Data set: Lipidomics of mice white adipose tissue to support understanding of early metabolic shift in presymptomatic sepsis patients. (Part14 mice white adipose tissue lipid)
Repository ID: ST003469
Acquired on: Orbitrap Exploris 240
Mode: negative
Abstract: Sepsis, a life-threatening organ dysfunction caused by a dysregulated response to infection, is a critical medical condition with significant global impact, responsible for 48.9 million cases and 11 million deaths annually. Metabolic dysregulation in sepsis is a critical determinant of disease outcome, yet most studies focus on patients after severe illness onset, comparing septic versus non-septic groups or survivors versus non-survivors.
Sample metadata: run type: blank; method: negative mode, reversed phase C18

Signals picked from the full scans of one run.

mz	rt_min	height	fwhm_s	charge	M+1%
584.814	18.59	2.7e4	16	-	-
692.789	18.59	2.3e4	10	-	-
598.855	18.60	2.7e4	15	-	-
394.891	18.60	2.5e4	13	-	-
485.912	18.60	2.3e4	9	-	-
232.932	18.60	2.3e4	42	-	-
353.200	18.61	3.0e4	41	-	-
666.060	18.61	2.8e4	31	-	-
530.866	18.61	2.3e4	11	-	-
466.161	18.61	2.2e4	5	-	-
255.822	18.62	3.3e4	27	-	-
721.803	18.62	3.0e4	13	-	-
652.802	18.63	2.8e4	23	-	-
798.807	18.63	2.6e4	11	-	-
427.862	18.64	2.7e4	18	-	-
254.101	18.64	2.5e4	18	-	-
644.852	18.64	2.5e4	11	-	-
322.904	18.64	2.4e4	5	-	-
639.856	18.64	2.4e4	11	-	-
626.548	18.64	2.3e4	14	-	-
258.876	18.64	2.3e4	6	-	-
387.875	18.64	2.3e4	25	-	-
342.969	18.64	2.3e4	33	-	-
317.892	18.66	2.2e4	11	-	-
299.961	18.66	2.2e4	35	-	-
453.925	18.67	2.9e4	7	-	-
264.934	18.68	2.2e4	28	-	-
284.899	18.69	3.7e4	86	-	-
543.846	18.69	2.6e4	5	-	-
417.925	18.70	2.5e4	13	-	-
629.827	18.70	2.3e4	5	-	-
286.862	18.71	3.8e4	16	-	-
508.877	18.71	2.4e4	23	-	-
536.153	18.71	2.3e4	20	-	-
438.874	18.71	2.2e4	4	-	-
606.195	18.72	4.0e4	55	-	-
659.824	18.72	3.0e4	16	-	-
453.867	18.72	2.8e4	7	-	-
408.887	18.72	2.7e4	20	-	-
589.841	18.72	2.7e4	19	-	-
521.913	18.72	2.4e4	13	-	-
520.872	18.72	2.3e4	10	-	-
769.797	18.73	2.7e4	15	-	-
264.889	18.73	2.5e4	9	-	-
431.857	18.73	2.3e4	7	-	-
253.965	18.74	2.7e4	29	-	-
523.850	18.74	2.5e4	16	-	-
358.860	18.74	2.4e4	9	-	-
321.904	18.74	2.3e4	12	-	-
452.884	18.75	3.0e4	76	-	-
501.859	18.75	2.5e4	56	-	-
679.819	18.76	3.2e4	29	-	-
399.927	18.78	2.7e4	50	-	-
355.158	18.78	2.3e4	23	-	-
653.816	18.79	3.2e4	28	-	-
218.817	18.79	2.8e4	31	-	-
576.174	18.79	2.5e4	3	-	-
584.815	18.80	3.0e4	9	-	-
558.811	18.80	2.8e4	40	-	-
322.872	18.80	2.5e4	23	-	-
620.810	18.81	3.2e4	14	-	-
220.040	18.81	2.4e4	18	-	-
495.849	18.81	2.2e4	6	-	-
396.146	18.82	4.7e4	66	-	-
226.978	18.83	2.8e4	38	-	-
248.922	18.83	2.2e4	5	-	-
349.912	18.84	2.2e4	13	-	-
250.982	18.85	3.1e4	10	-	-
626.798	18.85	2.5e4	12	-	-
206.994	18.86	4.1e4	38	-	-
388.891	18.86	2.8e4	28	-	-
523.849	18.86	2.2e4	4	-	-
589.841	18.87	3.3e4	4	-	-
850.819	18.87	2.6e4	10	-	-
666.841	18.87	2.2e4	9	-	-
543.162	18.89	2.4e4	11	-	-
262.892	18.89	2.2e4	5	-	-
788.778	18.90	2.8e4	10	-	-
446.103	18.90	2.8e4	91	-	-
534.156	18.91	3.9e4	22	-	-
592.853	18.91	3.5e4	14	-	-
594.167	18.91	3.5e4	34	-	-
638.824	18.91	3.1e4	28	-	-
350.956	18.91	3.1e4	7	-	-
418.915	18.91	3.1e4	35	-	-
773.807	18.91	2.6e4	6	-	-
486.903	18.92	2.3e4	9	-	-
301.863	18.93	4.1e4	41	-	-
639.858	18.93	3.2e4	8	-	-
461.116	18.94	3.5e4	20	-	-
584.814	18.94	3.1e4	9	-	-
247.890	18.94	2.4e4	5	-	-
492.821	18.94	2.2e4	12	-	-
322.893	18.95	2.7e4	42	-	-
576.174	18.95	2.7e4	11	-	-
597.856	18.97	2.4e4	33	-	-
589.842	18.97	2.4e4	4	-	-
271.228	18.97	2.4e4	3	-	-
316.909	18.98	2.3e4	13	-	-
253.965	18.98	2.3e4	3	-	-
383.143	18.99	3.7e4	60	-	-
444.106	18.99	2.7e4	55	-	-
516.827	18.99	2.5e4	10	-	-
436.895	18.99	2.5e4	10	-	-
536.153	19.01	4.1e4	34	-	-
220.814	19.01	2.5e4	11	-	-
708.827	19.01	2.4e4	8	-	-
637.834	19.02	2.3e4	9	-	-
517.112	19.03	3.4e4	59	-	-
410.956	19.03	2.8e4	26	-	-
515.114	19.03	2.7e4	24	-	-
248.922	19.03	2.6e4	22	-	-
593.122	19.04	2.7e4	28	-	-
769.796	19.04	2.3e4	8	-	-
293.179	19.05	5.4e4	34	-	-
339.915	19.05	3.7e4	67	-	-
369.127	19.05	3.1e4	39	-	-
639.856	19.05	2.7e4	4	-	-
543.162	19.05	2.2e4	7	-	-
506.132	19.06	3.5e4	68	-	-
380.159	19.06	3.2e4	18	-	-
608.193	19.06	2.9e4	40	-	-
659.824	19.06	2.5e4	11	-	-
266.968	19.07	3.5e4	23	-	-
660.841	19.07	2.9e4	27	-	-
399.927	19.07	2.5e4	34	-	-
461.881	19.07	2.4e4	41	-	-
350.956	19.09	3.0e4	11	-	-
356.846	19.09	2.3e4	5	-	-
517.842	19.10	4.0e4	11	-	-
805.624	19.10	2.7e4	11	-	-
313.164	19.10	2.4e4	32	-	-
646.243	19.11	3.1e4	16	-	-
340.899	19.11	3.0e4	53	-	-
337.205	19.11	2.8e4	60	-	-
293.885	19.11	2.5e4	41	-	-
677.544	19.11	2.3e4	9	-	-
424.178	19.11	2.2e4	9	-	-
342.007	19.13	2.5e4	9	-	-
776.811	19.13	2.4e4	4	-	-
370.002	19.13	2.3e4	10	-	-
317.927	19.13	2.2e4	40	-	-
320.875	19.14	3.5e4	78	-	-
394.175	19.14	3.0e4	57	-	-
530.867	19.14	2.8e4	10	-	-
458.129	19.14	2.4e4	5	-	-
860.847	19.14	2.3e4	5	-	-
262.893	19.15	2.6e4	7	-	-
359.187	19.15	2.4e4	4	-	-
370.886	19.15	2.4e4	15	-	-
825.823	19.15	2.4e4	6	-	-
405.267	19.15	2.3e4	5	-	-
255.822	19.15	2.2e4	7	-	-
383.865	19.16	3.1e4	47	-	-
378.275	19.16	3.1e4	127	-	-
692.790	19.16	2.5e4	13	-	-
297.908	19.16	2.4e4	16	-	-
517.112	19.16	2.3e4	7	-	-
557.201	19.17	2.2e4	9	-	-
475.175	19.19	3.4e4	61	-	-
221.903	19.19	3.1e4	56	-	-
417.899	19.19	2.5e4	11	-	-
385.879	19.20	3.0e4	45	-	-
254.101	19.21	3.2e4	37	-	-
598.854	19.21	2.7e4	37	-	-
214.953	19.21	2.3e4	15	-	-
628.795	19.21	2.2e4	5	-	-
490.824	19.22	2.2e4	7	-	-
396.961	19.24	2.5e4	20	-	-
402.884	19.24	2.3e4	11	-	-
560.809	19.24	2.2e4	17	-	-
644.853	19.24	2.2e4	8	-	-
431.856	19.25	2.7e4	5	-	-
543.162	19.25	2.4e4	7	-	-
256.939	19.25	2.3e4	13	-	-
720.790	19.26	3.0e4	43	-	-
461.116	19.26	2.7e4	28	-	-
230.843	19.27	2.9e4	9	-	-
219.863	19.27	2.2e4	9	-	-
706.811	19.28	2.4e4	4	-	-
867.808	19.28	2.4e4	8	-	-
495.849	19.28	2.3e4	26	-	-
351.942	19.29	4.7e4	9	-	-
384.897	19.29	4.2e4	76	-	-
274.982	19.29	3.2e4	25	-	-
227.931	19.29	2.7e4	31	-	-
735.845	19.29	2.5e4	7	-	-
620.810	19.29	2.5e4	24	-	-
250.982	19.29	2.4e4	13	-	-
382.130	19.29	2.3e4	18	-	-
557.834	19.29	2.2e4	6	-	-
721.803	19.30	3.0e4	32	-	-
576.175	19.30	2.5e4	19	-	-
350.956	19.30	2.2e4	13	-	-
424.177	19.31	3.1e4	7	-	-
727.812	19.31	2.7e4	18	-	-
646.243	19.31	2.7e4	10	-	-
626.798	19.31	2.2e4	22	-	-
368.907	19.32	4.0e4	13	-	-
478.944	19.32	2.6e4	7	-	-
629.828	19.32	2.4e4	22	-	-
569.846	19.32	2.4e4	9	-	-
517.112	19.33	2.8e4	9	-	-
293.885	19.33	2.8e4	11	-	-
666.060	19.33	2.7e4	32	-	-
667.858	19.33	2.5e4	10	-	-
227.493	19.33	2.4e4	41	-	-
716.841	19.33	2.3e4	7	-	-
326.903	19.35	3.1e4	18	-	-
772.802	19.35	2.9e4	9	-	-
384.862	19.35	2.5e4	7	-	-
380.159	19.35	2.4e4	17	-	-
381.958	19.36	3.0e4	35	-	-
344.997	19.36	2.7e4	5	-	-
408.886	19.36	2.6e4	4	-	-
520.872	19.37	3.3e4	30	-	-
232.932	19.37	3.0e4	19	-	-
444.939	19.37	2.6e4	13	-	-
525.144	19.37	2.6e4	8	-	-
264.934	19.37	2.6e4	28	-	-
248.952	19.38	2.7e4	39	-	-
584.206	19.38	2.3e4	9	-	-
708.825	19.38	2.2e4	3	-	-
227.967	19.38	2.2e4	7	-	-
341.109	19.39	2.5e4	33	-	-
300.885	19.39	2.4e4	7	-	-
229.874	19.39	2.4e4	5	-	-
298.156	19.40	4.0e4	22	-	-
664.827	19.40	2.6e4	5	-	-
757.836	19.41	3.0e4	17	-	-
558.811	19.41	3.0e4	56	-	-
543.873	19.41	2.6e4	23	-	-
245.893	19.41	2.2e4	15	-	-
309.895	19.42	3.3e4	80	-	-
847.814	19.42	2.7e4	7	-	-
560.808	19.42	2.5e4	6	-	-
760.777	19.42	2.4e4	11	-	-
583.118	19.43	3.0e4	30	-	-
705.821	19.43	2.5e4	13	-	-
363.869	19.43	2.2e4	5	-	-
557.833	19.44	3.9e4	6	-	-
402.885	19.44	3.2e4	10	-	-
660.840	19.44	3.1e4	31	-	-
408.886	19.44	3.0e4	17	-	-
508.877	19.44	3.0e4	25	-	-
734.829	19.44	2.6e4	7	-	-
453.925	19.44	2.4e4	10	-	-
485.911	19.44	2.4e4	10	-	-
837.783	19.44	2.2e4	9	-	-
636.214	19.46	2.3e4	10	-	-
702.877	19.47	2.5e4	9	-	-
437.893	19.47	2.4e4	14	-	-
284.924	19.47	2.3e4	5	-	-
867.809	19.48	3.3e4	4	-	-
866.793	19.48	3.3e4	18	-	-
490.824	19.48	2.4e4	16	-	-
277.067	19.48	2.3e4	4	-	-
883.780	19.48	2.2e4	7	-	-
410.162	19.49	3.7e4	76	-	-
385.953	19.49	2.5e4	17	-	-
519.838	19.49	2.3e4	16	-	-
495.850	19.50	2.4e4	28	-	-
706.812	19.51	2.9e4	11	-	-
345.171	19.51	2.3e4	9	-	-
344.997	19.51	2.2e4	11	-	-
342.969	19.52	2.8e4	35	-	-
493.111	19.52	2.7e4	4	-	-
370.886	19.52	2.4e4	19	-	-
350.956	19.53	3.5e4	11	-	-
410.956	19.53	2.8e4	16	-	-
242.176	19.53	2.7e4	9	-	-
544.861	19.53	2.5e4	8	-	-
589.900	19.53	2.4e4	11	-	-
569.847	19.53	2.4e4	3	-	-
785.771	19.53	2.3e4	7	-	-
248.969	19.54	2.7e4	13	-	-
716.841	19.54	2.5e4	11	-	-
705.821	19.55	3.1e4	28	-	-
567.831	19.55	2.9e4	7	-	-
349.912	19.55	2.6e4	18	-	-
342.008	19.55	2.5e4	9	-	-
825.823	19.55	2.4e4	15	-	-
313.880	19.56	5.1e4	79	-	-
376.952	19.56	2.9e4	32	-	-
431.856	19.56	2.7e4	10	-	-
628.796	19.56	2.7e4	5	-	-
776.814	19.56	2.7e4	29	-	-
271.228	19.56	2.5e4	7	-	-
485.911	19.56	2.2e4	12	-	-
520.872	19.58	3.5e4	34	-	-
418.915	19.58	3.5e4	35	-	-
475.886	19.58	3.2e4	48	-	-
214.953	19.58	3.0e4	10	-	-
288.858	19.58	2.9e4	119	-	-
486.903	19.58	2.7e4	19	-	-
420.899	19.58	2.5e4	22	-	-
554.890	19.59	3.4e4	28	-	-
381.958	19.59	3.2e4	11	-	-
637.834	19.60	3.3e4	5	-	-
626.798	19.60	3.0e4	9	-	-
307.923	19.60	2.5e4	5	-	-
252.916	19.60	2.5e4	22	-	-
545.187	19.61	3.4e4	48	-	-
508.878	19.61	3.2e4	6	-	-
453.925	19.61	2.9e4	21	-	-
461.116	19.61	2.6e4	7	-	-
854.828	19.61	2.3e4	5	-	-
928.835	19.61	2.3e4	5	-	-
516.827	19.61	2.2e4	13	-	-
354.911	19.62	3.4e4	25	-	-
592.853	19.62	3.2e4	16	-	-
228.846	19.62	2.8e4	30	-	-
692.790	19.62	2.4e4	18	-	-
320.903	19.62	2.2e4	10	-	-
636.215	19.62	2.2e4	7	-	-
529.147	19.63	4.4e4	18	-	-
796.815	19.63	3.4e4	3	-	-
769.797	19.63	2.7e4	23	-	-
679.819	19.64	3.9e4	90	-	-
584.815	19.64	3.6e4	22	-	-
513.169	19.64	3.3e4	23	-	-
380.160	19.64	2.2e4	8	-	-
606.195	19.65	3.3e4	5	-	-
646.243	19.65	2.5e4	18	-	-
515.132	19.66	3.7e4	34	-	-
622.878	19.66	2.9e4	14	-	-
282.941	19.67	3.6e4	31	-	-
667.857	19.67	3.3e4	39	-	-
543.873	19.67	2.9e4	15	-	-
364.939	19.67	2.3e4	4	-	-
447.919	19.67	2.2e4	8	-	-
462.879	19.68	4.9e4	9	-	-
384.862	19.68	3.0e4	7	-	-
837.785	19.68	2.6e4	6	-	-
418.071	19.68	2.2e4	4	-	-
847.812	19.70	3.3e4	16	-	-
506.132	19.70	3.2e4	14	-	-
396.960	19.70	2.7e4	10	-	-
735.844	19.70	2.7e4	16	-	-
254.917	19.70	2.7e4	30	-	-
350.955	19.71	2.9e4	16	-	-
420.899	19.71	2.9e4	23	-	-
856.768	19.71	2.7e4	10	-	-
876.822	19.72	2.8e4	15	-	-
543.162	19.72	2.4e4	7	-	-
560.809	19.72	2.4e4	17	-	-
514.837	19.72	2.2e4	5	-	-
402.885	19.73	2.8e4	5	-	-
466.161	19.73	2.6e4	38	-	-
716.841	19.74	3.2e4	3	-	-
597.856	19.74	2.8e4	25	-	-
301.863	19.74	2.5e4	7	-	-
227.932	19.74	2.4e4	7	-	-
557.834	19.75	4.7e4	15	-	-
543.845	19.75	3.8e4	66	-	-
535.288	19.75	3.4e4	6	-	-
576.175	19.75	2.6e4	23	-	-
390.880	19.75	2.5e4	15	-	-
331.979	19.75	2.5e4	16	-	-
277.067	19.75	2.4e4	4	-	-
657.888	19.75	2.3e4	5	-	-
840.789	19.77	3.2e4	30	-	-
707.844	19.77	3.1e4	9	-	-
399.927	19.77	2.6e4	22	-	-
694.786	19.77	2.5e4	6	-	-
257.919	19.78	3.5e4	14	-	-
589.901	19.78	3.1e4	5	-	-
597.134	19.78	3.0e4	62	-	-
434.892	19.78	2.6e4	7	-	-
293.885	19.78	2.5e4	28	-	-
259.897	19.79	2.7e4	13	-	-
692.791	19.79	2.5e4	12	-	-
635.820	19.79	2.3e4	7	-	-
666.060	19.81	3.6e4	8	-	-
788.779	19.81	3.1e4	18	-	-
204.981	19.81	2.6e4	14	-	-
837.784	19.81	2.5e4	4	-	-
626.798	19.81	2.5e4	9	-	-
337.205	19.81	2.5e4	4	-	-
232.932	19.81	2.3e4	15	-	-
284.925	19.81	2.3e4	8	-	-
385.953	19.81	2.2e4	6	-	-
581.526	19.82	3.4e4	142	-	-
543.873	19.82	3.3e4	19	-	-
383.189	19.82	3.1e4	39	-	-
918.804	19.82	2.9e4	11	-	-
508.878	19.82	2.7e4	7	-	-
227.494	19.82	2.6e4	21	-	-
295.955	19.82	2.6e4	20	-	-
493.112	19.82	2.5e4	9	-	-
717.784	19.82	2.5e4	10	-	-
747.806	19.83	3.1e4	26	-	-
664.827	19.83	2.4e4	13	-	-
584.206	19.83	2.2e4	17	-	-
784.829	19.84	2.8e4	18	-	-
614.226	19.84	2.2e4	5	-	-
209.080	19.85	4.6e4	104	-	-
708.826	19.85	3.8e4	11	-	-
592.853	19.85	2.8e4	13	-	-
825.823	19.85	2.4e4	5	-	-
